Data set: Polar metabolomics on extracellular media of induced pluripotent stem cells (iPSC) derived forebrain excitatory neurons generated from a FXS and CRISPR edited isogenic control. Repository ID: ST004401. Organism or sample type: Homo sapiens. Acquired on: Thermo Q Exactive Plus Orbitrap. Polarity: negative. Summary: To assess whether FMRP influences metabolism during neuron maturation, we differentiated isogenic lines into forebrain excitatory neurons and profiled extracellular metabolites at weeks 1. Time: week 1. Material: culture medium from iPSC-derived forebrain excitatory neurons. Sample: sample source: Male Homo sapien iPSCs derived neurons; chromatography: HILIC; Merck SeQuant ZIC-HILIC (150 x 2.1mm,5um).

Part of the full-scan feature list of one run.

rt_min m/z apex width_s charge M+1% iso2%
0.33 85.003 4.3e4 6 - - -
0.33 107.031 4.2e4 10 - - -
0.33 188.065 4.1e4 7 - - -
0.33 214.092 4.1e4 10 - - -
0.33 96.019 4.0e4 10 - - -
0.33 106.005 3.9e4 16 - - -
0.35 85.039 3.8e4 6 - - -
0.35 133.991 3.5e4 20 - - -
0.35 154.025 3.5e4 6 - - -
0.38 141.020 4.0e4 6 - - -
0.38 236.079 3.1e4 4 - - -
0.42 95.979 4.6e4 26 - - -
0.42 80.010 3.1e4 16 - - -
0.45 172.957 7.2e4 36 - - -
0.45 144.044 5.7e4 7 - - -
0.45 135.044 5.6e4 20 - - -
0.45 92.974 3.6e4 6 - - -
0.50 117.020 2.3e5 9 - - -
0.50 106.036 1.0e5 6 - - -
0.50 163.050 3.8e4 12 - - -
0.50 228.052 3.7e4 4 - - -
0.52 124.014 8.2e4 95 - - -
0.52 174.086 7.3e4 9 - - -
0.52 84.044 7.0e4 31 - - -
0.52 93.027 6.2e4 13 - - -
0.52 134.059 6.1e4 9 - - -
0.52 85.039 5.3e4 10 - - -
0.52 129.045 4.7e4 29 - - -
0.52 171.030 4.3e4 9 - - -
0.52 126.066 4.2e4 6 - - -
0.52 148.014 4.1e4 13 - - -
0.52 232.120 4.0e4 4 - - -
0.52 167.045 3.8e4 16 - - -
0.52 112.998 3.6e4 13 - - -
0.52 309.122 3.3e4 4 - - -
0.54 94.037 4.2e4 32 - - -
0.57 220.101 3.6e4 17 - - -
0.62 103.029 5.0e4 20 - - -
0.62 174.030 4.7e4 22 - - -
0.62 165.018 4.6e4 9 - - -
0.62 147.075 4.5e4 29 - - -
0.64 117.020 2.5e5 13 - - -
0.64 109.051 6.0e4 9 - - -
0.64 198.041 4.5e4 16 - - -
0.64 126.055 4.1e4 9 - - -
0.64 161.035 3.8e4 6 - - -
0.64 181.072 3.6e4 10 - - -
0.64 192.041 3.6e4 16 - - -
0.64 223.083 3.0e4 4 - - -
0.67 125.054 4.6e4 23 - - -
0.67 211.097 4.5e4 51 - - -
0.67 90.970 4.5e4 23 - - -
0.67 229.092 3.3e4 4 - - -
0.69 107.060 6.5e4 61 - - -
0.69 188.046 4.1e4 12 - - -
0.69 145.015 3.3e4 12 - - -
0.71 106.036 1.1e5 7 - - -
0.71 129.045 6.9e4 12 - - -
0.71 164.057 6.9e4 25 - - -
0.71 141.020 6.6e4 15 - - -
0.71 258.100 6.5e4 9 - - -
0.71 186.067 6.3e4 52 - - -
0.71 145.059 6.1e4 17 - - -
0.71 110.071 5.8e4 10 - - -
0.71 107.031 5.2e4 17 - - -
0.71 179.093 4.9e4 17 - - -
0.71 207.052 4.9e4 16 - - -
0.71 85.039 4.8e4 10 - - -
0.71 85.003 4.4e4 10 - - -
0.71 173.065 4.4e4 15 - - -
0.71 211.081 4.2e4 12 - - -
0.71 165.030 4.1e4 10 - - -
0.71 106.005 3.6e4 9 - - -
0.71 233.104 3.2e4 7 - - -
0.71 258.111 3.2e4 4 - - -
0.71 229.109 3.0e4 7 - - -
0.71 229.120 3.0e4 4 - - -
0.74 144.044 5.4e4 12 - - -
0.76 71.012 4.3e4 9 - - -
0.79 152.038 6.1e4 32 - - -
0.79 95.979 4.6e4 15 - - -
0.79 143.070 4.0e4 10 - - -
0.79 82.960 2.9e4 6 - - -
0.81 117.020 2.1e5 9 - - -
0.81 106.036 1.0e5 9 - - -
0.81 163.050 5.6e4 15 - - -
0.81 192.041 4.5e4 26 - - -
0.81 214.092 4.2e4 25 - - -
0.81 160.014 3.7e4 9 - - -
0.81 106.005 3.4e4 7 - - -
0.81 178.025 3.4e4 7 - - -
0.81 82.048 3.3e4 7 - - -
0.84 151.039 4.6e4 20 - - -
0.84 171.030 4.0e4 7 - - -
0.86 90.970 4.9e4 15 - - -
0.86 139.006 4.0e4 12 - - -
0.88 220.101 4.8e4 15 - - -
0.88 179.093 4.8e4 25 - - -
0.88 123.901 3.1e4 10 - - -
0.91 133.991 3.6e4 6 - - -
0.91 131.090 3.5e4 9 - - -
0.93 94.037 4.0e4 7 - - -
0.96 106.036 9.3e4 19 - - -
0.96 175.098 4.5e4 16 - - -
0.96 85.039 4.3e4 6 - - -
0.96 85.998 4.2e4 15 - - -
0.96 125.054 4.0e4 6 - - -
0.96 188.046 3.7e4 9 - - -
0.96 188.065 3.6e4 9 - - -
0.96 191.118 3.4e4 7 - - -
0.98 215.105 6.2e4 32 - - -
0.98 163.025 4.1e4 20 - - -
1.01 165.018 4.7e4 22 - - -
1.03 107.038 1.6e5 6 - - -
1.03 204.052 5.0e4 23 - - -
1.03 99.925 3.4e4 6 - - -
1.05 110.071 3.8e4 10 - - -
1.08 192.077 7.6e4 31 - - -
1.08 176.065 6.4e4 61 - - -
1.08 206.068 6.3e4 28 - - -
1.08 112.003 5.9e4 71 - - -
1.08 124.059 5.5e4 60 - - -
1.08 173.065 5.4e4 22 - - -
1.08 141.020 5.4e4 20 - - -
1.08 151.014 5.1e4 19 - - -
1.08 219.052 4.5e4 7 - - -
1.08 94.037 4.3e4 7 - - -
1.08 167.045 4.2e4 6 - - -
1.08 96.019 4.1e4 13 - - -
1.08 229.092 3.4e4 7 - - -
1.08 268.925 3.2e4 12 - - -
1.10 221.104 5.0e4 28 - - -
1.10 112.984 4.0e4 7 - - -
1.13 127.014 5.1e4 31 - - -
1.15 106.036 1.1e5 16 - - -
1.15 106.044 1.0e5 36 - - -
1.15 93.027 7.8e4 13 - - -
1.15 216.052 6.2e4 7 - - -
1.15 175.025 6.0e4 51 - - -
1.15 163.050 5.8e4 10 - - -
1.15 93.019 5.7e4 41 - - -
1.15 85.039 5.6e4 12 - - -
1.15 203.076 4.7e4 9 - - -
1.15 188.065 4.3e4 7 - - -
1.15 144.044 3.6e4 6 - - -
1.15 262.085 3.4e4 4 - - -
1.15 266.080 2.9e4 4 - - -
1.18 147.075 4.9e4 7 - - -
1.18 106.004 3.9e4 15 - - -
1.18 307.143 2.9e4 4 - - -
1.20 186.041 5.9e4 31 - - -
1.20 154.025 4.9e4 6 - - -
1.20 110.071 4.3e4 6 - - -
1.20 95.979 4.0e4 12 - - -
1.20 126.066 3.5e4 7 - - -
1.22 129.045 5.4e4 22 - - -
1.22 90.970 4.7e4 20 - - -
1.22 198.041 4.7e4 7 - - -
1.22 162.041 4.7e4 6 - - -
1.22 160.014 4.0e4 13 - - -
1.25 122.966 4.5e4 25 - - -
1.25 173.065 3.7e4 6 - - -
1.25 113.023 3.3e4 9 - - -
1.27 117.020 2.0e5 4 - - -
1.27 163.069 7.0e4 58 - - -
1.27 197.046 3.9e4 6 - - -
1.27 136.039 3.7e4 16 - - -
1.27 188.939 3.4e4 6 - - -
1.30 191.118 3.7e4 12 - - -
1.32 294.135 2.9e4 4 - - -
1.35 117.928 5.2e4 35 - - -
1.35 171.102 4.9e4 26 - - -
1.37 152.038 4.6e4 6 - - -
1.39 117.020 2.5e5 6 - - -
1.39 135.044 5.3e4 15 - - -
1.42 206.068 5.7e4 17 - - -
1.42 124.039 5.6e4 35 - - -
1.42 110.071 5.6e4 13 - - -
1.42 107.031 5.1e4 26 - - -
1.42 85.998 3.9e4 15 - - -
1.42 188.939 3.7e4 19 - - -
1.42 108.027 3.2e4 7 - - -
1.44 199.098 7.8e4 9 - - -
1.44 186.067 7.0e4 23 - - -
1.44 144.044 6.9e4 13 - - -
1.44 215.105 6.9e4 19 - - -
1.44 179.093 6.7e4 7 - - -
1.44 220.084 6.6e4 9 - - -
1.44 199.081 6.4e4 45 - - -
1.44 192.077 6.2e4 7 - - -
1.44 226.092 5.5e4 11 - - -
1.44 190.081 5.5e4 6 - - -
1.44 148.014 5.5e4 9 - - -
1.44 127.014 5.3e4 12 - - -
1.44 201.041 5.0e4 17 - - -
1.44 201.097 5.0e4 6 - - -
1.44 221.068 4.9e4 9 - - -
1.44 130.929 4.6e4 32 - - -
1.44 245.079 4.4e4 4 - - -
1.44 234.063 4.2e4 4 - - -
